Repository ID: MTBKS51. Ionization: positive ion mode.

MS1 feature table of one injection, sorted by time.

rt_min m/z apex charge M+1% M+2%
16.79 663.639 8.5e1 - - -
16.79 426.395 7.9e1 - - -
16.79 483.458 7.8e1 - - -
16.79 354.288 6.8e1 - - -
16.79 772.585 5.2e1 - - -
16.79 716.686 5.1e1 - - -
16.79 461.373 1.1e2 - - -
16.79 517.436 1.0e2 - - -
16.79 394.335 9.7e1 - - -
16.79 453.408 9.3e1 - - -
16.79 611.620 7.3e1 - - -
16.79 666.671 6.9e1 - - -
16.79 714.667 6.4e1 - - -
16.79 718.690 6.1e1 - - -
16.79 349.293 5.6e1 - - -
16.79 729.559 5.5e1 - - -
16.79 470.366 5.5e1 - - -
16.79 731.695 3.4e1 - - -
16.80 571.460 1.4e2 - - -
16.80 585.494 1.2e2 - - -
16.80 652.648 1.2e2 1 46 -
16.80 623.604 1.2e2 - - -
16.80 850.231 1.1e2 1 77 76
16.80 484.474 9.8e1 - - -
16.80 527.527 8.5e1 - - -
16.80 403.299 7.3e1 - - -
16.80 405.317 6.2e1 - - -
16.80 368.307 6.0e1 - - -
16.81 512.510 1.6e2 1 49 -
16.81 664.646 1.5e2 - - -
16.81 633.583 1.5e2 - - -
16.81 493.438 1.4e2 - - -
16.81 463.390 1.3e2 - - -
16.81 674.636 1.3e2 - - -
16.81 367.312 6.8e1 - - -
16.81 407.330 6.4e1 - - -
16.81 421.351 6.1e1 - - -
16.81 455.430 6.0e1 - - -
16.81 751.503 5.7e1 - - -
16.81 760.558 5.2e1 - - -
16.81 853.229 4.6e1 - - -
16.82 556.450 1.6e2 - - -
16.82 530.454 1.5e2 - - -
16.82 654.575 1.3e2 - - -
16.82 641.541 1.2e2 - - -
16.82 699.584 1.0e2 - - -
16.82 443.328 9.1e1 - - -
16.82 408.353 8.6e1 - - -
16.82 556.567 7.2e1 - - -
16.82 457.353 6.8e1 - - -
16.82 595.477 6.6e1 - - -
16.82 707.489 5.7e1 - - -
16.82 688.504 5.4e1 - - -
16.82 444.346 5.3e1 - - -
16.82 389.286 4.1e1 - - -
16.82 486.488 3.8e1 - - -
16.83 495.455 1.3e2 - - -
16.83 557.450 1.3e2 - - -
16.83 491.416 1.3e2 - - -
16.83 490.430 1.2e2 - - -
16.83 437.376 1.2e2 - - -
16.83 454.432 1.1e2 - - -
16.83 415.301 1.0e2 - - -
16.83 597.492 9.9e1 - - -
16.83 746.550 9.4e1 1 62 -
16.83 354.293 7.0e1 - - -
16.83 427.384 5.7e1 - - -
16.83 409.358 5.0e1 - - -
16.83 519.132 4.8e1 - - -
16.83 431.327 4.1e1 - - -
16.84 498.491 1.4e2 1 41 -
16.84 379.301 1.3e2 - - -
16.84 617.557 1.3e2 - - -
16.84 467.415 1.3e2 - - -
16.84 702.537 1.2e2 - - -
16.84 678.677 1.2e2 - - -
16.84 685.568 1.2e2 - - -
16.84 683.584 8.7e1 - - -
16.84 541.433 7.8e1 - - -
16.84 713.594 7.6e1 - - -
16.84 697.578 7.3e1 - - -
16.84 397.336 7.1e1 - - -
16.84 730.684 7.0e1 - - -
16.84 686.535 7.0e1 - - -
16.84 768.666 6.4e1 - - -
16.84 625.633 6.0e1 - - -
16.84 790.573 5.9e1 - - -
16.84 529.423 1.6e2 - - -
16.84 603.544 1.5e2 - - -
16.84 525.506 1.5e2 - - -
16.84 505.436 1.4e2 - - -
16.84 610.612 1.3e2 - - -
16.84 545.467 1.2e2 - - -
16.84 678.658 1.1e2 - - -
16.84 690.665 1.1e2 - - -
16.84 682.599 9.8e1 - - -
16.84 423.346 9.7e1 - - -
16.84 612.178 6.8e1 - - -
16.84 661.493 6.7e1 - - -
16.84 714.560 6.6e1 - - -
16.84 832.632 3.9e1 - - -
16.84 378.308 3.5e1 - - -
16.85 589.528 1.6e2 - - -
16.85 424.366 1.4e2 - - -
16.85 357.261 1.2e2 - - -
16.85 626.537 1.2e2 - - -
16.85 515.420 1.1e2 - - -
16.85 688.648 1.1e2 - - -
16.85 597.598 8.8e1 - - -
16.85 540.154 7.2e1 - - -
16.85 724.633 6.7e1 - - -
16.85 433.349 6.2e1 - - -
16.85 428.412 4.8e1 - - -
16.85 705.680 4.7e1 - - -
16.86 600.534 1.6e2 - - -
16.86 640.549 1.4e2 - - -
16.86 543.448 1.2e2 - - -
16.86 459.348 1.1e2 - - -
16.86 686.634 1.1e2 - - -
16.86 514.423 8.5e1 - - -
16.86 660.487 6.5e1 - - -
16.86 542.551 6.4e1 - - -
16.86 471.358 6.3e1 - - -
16.86 788.582 5.3e1 - - -
16.86 442.432 5.3e1 - - -
16.86 772.594 4.9e1 - - -
16.86 797.660 3.6e1 - - -
16.87 660.626 1.6e2 - - -
16.87 631.582 1.3e2 - - -
16.87 557.457 1.3e2 - - -
16.87 477.400 1.3e2 - - -
16.87 441.363 1.3e2 - - -
16.87 481.436 1.1e2 - - -
16.87 407.335 7.0e1 - - -
16.87 354.286 6.9e1 - - -
16.87 369.316 5.9e1 - - -
16.87 541.134 4.7e1 - - -
16.88 587.510 1.2e2 - - -
16.88 477.410 1.2e2 - - -
16.88 366.313 9.2e1 - - -
16.88 754.652 5.8e1 - - -
16.89 495.450 1.5e2 - - -
16.89 664.652 1.2e2 - - -
16.89 610.507 1.1e2 - - -
16.89 740.633 9.2e1 - - -
16.89 403.295 6.7e1 - - -
16.89 725.598 5.6e1 - - -
16.89 398.372 4.2e1 - - -
16.90 478.427 1.6e2 - - -
16.90 533.467 1.6e2 - - -
16.90 684.590 1.5e2 - - -
16.90 597.497 8.2e1 - - -
16.90 541.545 7.9e1 - - -
16.90 659.610 7.4e1 - - -
16.90 460.373 7.3e1 - - -
16.90 421.342 6.1e1 - - -
16.90 745.584 6.1e1 - - -
16.90 617.450 5.7e1 - - -
16.90 732.716 4.9e1 - - -
16.90 626.549 1.4e2 - - -
16.90 668.592 1.3e2 - - -
16.90 498.489 1.2e2 - - -
16.90 497.479 1.1e2 - - -
16.90 611.181 7.6e1 - - -
16.90 367.308 6.6e1 - - -
16.90 612.169 6.3e1 - - -
16.90 458.359 5.3e1 - - -
16.91 497.470 9.8e1 - - -
16.91 696.595 9.7e1 - - -
16.91 673.618 8.2e1 - - -
16.91 500.416 7.5e1 - - -
16.91 713.620 7.2e1 - - -
16.91 417.310 6.4e1 - - -
16.91 612.623 5.8e1 - - -
16.91 584.605 5.7e1 - - -
16.91 533.353 5.4e1 - - -
16.91 389.275 3.6e1 - - -
16.92 465.406 1.4e2 - - -
16.92 657.551 1.2e2 - - -
16.92 661.626 9.6e1 - - -
16.92 611.523 7.7e1 - - -
16.92 623.499 7.1e1 - - -
16.92 718.701 6.6e1 - - -
16.92 704.546 6.0e1 - - -
16.92 383.333 5.7e1 - - -
16.92 703.672 5.3e1 - - -
16.92 637.503 5.2e1 - - -
16.92 760.585 4.9e1 - - -
16.92 427.393 4.8e1 - - -
16.92 431.324 4.2e1 - - -
16.92 349.284 3.6e1 - - -
16.93 561.492 1.5e2 - - -
16.93 637.624 1.0e2 - - -
16.93 651.631 9.7e1 - - -
16.93 761.200 4.7e1 - - -
16.93 432.352 4.5e1 - - -
16.94 678.651 1.4e2 - - -
16.94 664.643 1.4e2 - - -
16.94 789.444 1.2e2 - - -
16.94 627.530 1.2e2 - - -
16.94 102.092 7.5e1 - - -
16.94 672.518 7.1e1 - - -
16.94 369.319 5.7e1 - - -
16.95 834.564 1.3e2 1 49 -
16.95 699.588 1.0e2 - - -
16.95 394.334 8.6e1 - - -
16.95 793.557 5.8e1 - - -
16.95 639.653 5.1e1 - - -
16.95 743.418 1.5e2 - - -
16.95 698.434 1.4e2 - - -
16.95 481.426 1.4e2 - - -
16.95 720.399 1.2e2 - - -
16.95 706.695 8.1e1 - - -
16.95 541.427 8.1e1 - - -
16.95 694.689 6.8e1 - - -
16.95 714.665 6.6e1 - - -
16.95 831.565 5.4e1 - - -
16.95 528.544 5.4e1 - - -
16.96 670.572 1.5e2 - - -
16.96 503.409 1.3e2 - - -
16.96 785.448 1.2e2 1 66 -
16.96 568.462 1.1e2 - - -
16.96 641.552 1.1e2 - - -
16.96 513.406 9.9e1 - - -
16.96 653.655 5.9e1 - - -
16.96 458.357 4.4e1 - - -
16.96 744.711 4.0e1 - - -
16.97 758.206 1.6e2 - - -
16.97 498.494 1.4e2 - - -
16.97 659.611 8.0e1 - - -
16.97 729.584 7.0e1 - - -
16.97 553.425 5.6e1 - - -
16.97 761.213 4.9e1 - - -
16.98 640.560 1.5e2 - - -
16.98 654.582 1.4e2 - - -
16.98 623.613 1.1e2 - - -
16.98 759.200 1.1e2 - - -
16.98 395.331 6.7e1 - - -
16.99 716.212 6.2e1 - - -
17.00 669.551 8.2e1 - - -
17.01 531.431 1.5e2 - - -
17.01 698.599 1.5e2 - - -
17.01 668.586 1.3e2 - - -
17.01 384.349 7.4e1 - - -
17.01 352.309 7.1e1 - - -
17.01 639.637 6.6e1 - - -
17.01 338.624 1.4e2 - - -
17.01 527.418 1.1e2 - - -
17.01 226.180 8.6e1 - - -
17.01 539.432 7.3e1 - - -
17.01 250.177 7.1e1 - - -
17.01 193.161 7.1e1 - - -
17.01 336.300 5.7e1 - - -
17.02 491.423 1.4e2 - - -
17.02 649.627 1.4e2 - - -
17.02 661.492 9.3e1 - - -
17.02 513.512 7.7e1 - - -
17.02 784.653 6.6e1 - - -
17.02 733.527 6.4e1 - - -
17.03 312.325 1.5e2 - - -
17.03 505.434 1.5e2 - - -
17.03 468.446 1.4e2 - - -
17.03 502.428 1.3e2 - - -
17.03 515.418 1.1e2 - - -
17.03 406.330 9.5e1 - - -
17.03 273.169 7.9e1 - - -
17.03 553.441 7.7e1 - - -
17.03 426.401 7.1e1 - - -
17.03 789.604 6.1e1 - - -
17.03 428.416 4.7e1 - - -
17.04 657.559 1.5e2 - - -
17.04 655.548 1.2e2 - - -
17.04 513.410 1.1e2 - - -
17.04 497.475 1.1e2 - - -
17.04 663.644 1.1e2 - - -
17.04 501.401 1.1e2 - - -
17.04 661.630 9.9e1 - - -
17.04 623.511 9.2e1 - - -
17.04 435.358 8.3e1 - - -
17.04 540.439 8.2e1 - - -
17.04 542.552 7.0e1 - - -
17.04 433.351 6.9e1 - - -
17.04 609.480 6.4e1 - - -
17.04 954.591 4.8e1 - - -
17.04 413.270 4.8e1 - - -
17.05 712.617 1.4e2 - - -
17.05 569.567 1.3e2 - - -
17.05 393.314 1.2e2 - - -
17.05 422.365 9.9e1 - - -
17.05 509.352 8.0e1 - - -
17.05 788.588 7.5e1 - - -
17.05 745.567 7.1e1 - - -
17.05 431.331 5.2e1 - - -
17.06 473.367 1.2e2 - - -
17.06 489.395 1.2e2 - - -
17.06 625.521 1.0e2 - - -
17.06 474.392 9.6e1 - - -
17.06 434.373 8.3e1 - - -
17.06 411.351 7.6e1 - - -
17.06 716.690 7.4e1 - - -
17.06 402.289 6.4e1 - - -
17.06 416.309 4.1e1 - - -
17.06 507.450 1.6e2 - - -
17.06 493.439 1.6e2 - - -
17.06 598.512 1.5e2 - - -
17.06 686.627 1.5e2 - - -
17.06 690.658 1.4e2 - - -
17.06 759.209 1.3e2 - - -
17.06 436.378 1.1e2 - - -
17.06 760.203 1.1e2 - - -
17.06 746.549 9.3e1 - - -
17.06 672.500 9.0e1 - - -
17.06 102.091 8.7e1 - - -
17.06 747.556 7.6e1 - - -
17.06 665.673 7.4e1 - - -
17.06 547.383 7.4e1 - - -
17.06 661.481 7.3e1 - - -
17.06 458.364 6.7e1 - - -
17.06 472.376 6.7e1 - - -
17.06 442.431 6.4e1 - - -
17.06 497.374 6.0e1 - - -
17.06 486.494 5.2e1 - - -
17.06 761.195 5.1e1 - - -
17.06 612.169 4.1e1 - - -
17.07 698.606 1.5e2 - - -
17.07 543.444 1.5e2 - - -
17.07 527.426 1.2e2 - - -
17.07 379.300 1.1e2 - - -
17.07 704.672 1.1e2 - - -
17.07 423.352 1.0e2 - - -
17.07 481.328 1.0e2 - - -
17.07 435.365 8.8e1 - - -
17.07 639.651 7.6e1 - - -
17.07 403.299 7.6e1 - - -
17.07 421.346 7.3e1 - - -
17.07 525.397 5.3e1 - - -
17.07 801.609 4.5e1 - - -
17.08 514.426 1.3e2 - - -
17.08 448.378 1.1e2 - - -
17.08 666.575 1.0e2 - - -
17.08 540.423 9.4e1 - - -
17.08 380.326 9.1e1 - - -
17.08 420.346 9.1e1 - - -
17.08 651.651 8.3e1 - - -
17.08 732.702 7.0e1 - - -
17.08 689.652 6.9e1 - - -
17.08 577.389 6.9e1 - - -
17.09 516.438 1.6e2 - - -
17.09 626.548 1.5e2 - - -
17.09 654.588 1.5e2 - - -
17.09 451.392 1.5e2 - - -
17.09 702.528 1.4e2 1 66 34
17.09 645.582 1.3e2 - - -
17.09 685.578 1.3e2 - - -
17.09 641.552 1.2e2 - - -
17.09 423.356 1.2e2 - - -
17.09 468.368 1.2e2 - - -
17.09 425.376 1.1e2 - - -
17.09 499.392 1.1e2 - - -
17.09 610.174 9.0e1 - - -
17.09 528.536 5.9e1 - - -
17.09 612.635 5.8e1 - - -
17.09 432.355 5.7e1 - - -
17.10 502.422 1.4e2 - - -
17.10 448.383 1.2e2 - - -
17.10 415.298 1.1e2 - - -
17.10 638.534 1.1e2 - - -
17.10 426.396 9.9e1 - - -
17.10 680.684 9.2e1 - - -
17.10 596.485 8.9e1 - - -
17.10 584.604 8.4e1 - - -
17.10 417.312 7.6e1 - - -
17.10 660.474 6.1e1 - - -
17.10 716.540 6.0e1 - - -
17.11 583.583 1.3e2 - - -
17.11 449.376 1.2e2 - - -
17.11 611.611 1.0e2 - - -
17.11 460.374 9.6e1 - - -
17.11 666.674 9.2e1 - - -
17.11 369.315 5.7e1 - - -
17.11 772.581 5.3e1 - - -
17.11 773.587 4.6e1 - - -
17.11 358.263 3.9e1 - - -
17.12 601.522 1.4e2 - - -
17.12 627.536 1.4e2 - - -
17.12 439.391 1.2e2 - - -
17.12 527.528 1.1e2 - - -
17.12 411.361 9.8e1 - - -
17.12 354.289 7.2e1 - - -
17.12 217.105 6.6e1 - - -
17.12 585.496 1.5e2 - - -
17.12 516.435 1.4e2 - - -
17.12 555.558 1.1e2 - - -
17.12 740.628 1.1e2 - - -
17.12 380.322 1.1e2 - - -
17.12 474.388 1.0e2 - - -
17.12 392.305 9.3e1 - - -
17.12 710.621 9.0e1 - - -
17.12 457.350 6.9e1 - - -
17.12 383.326 6.6e1 - - -
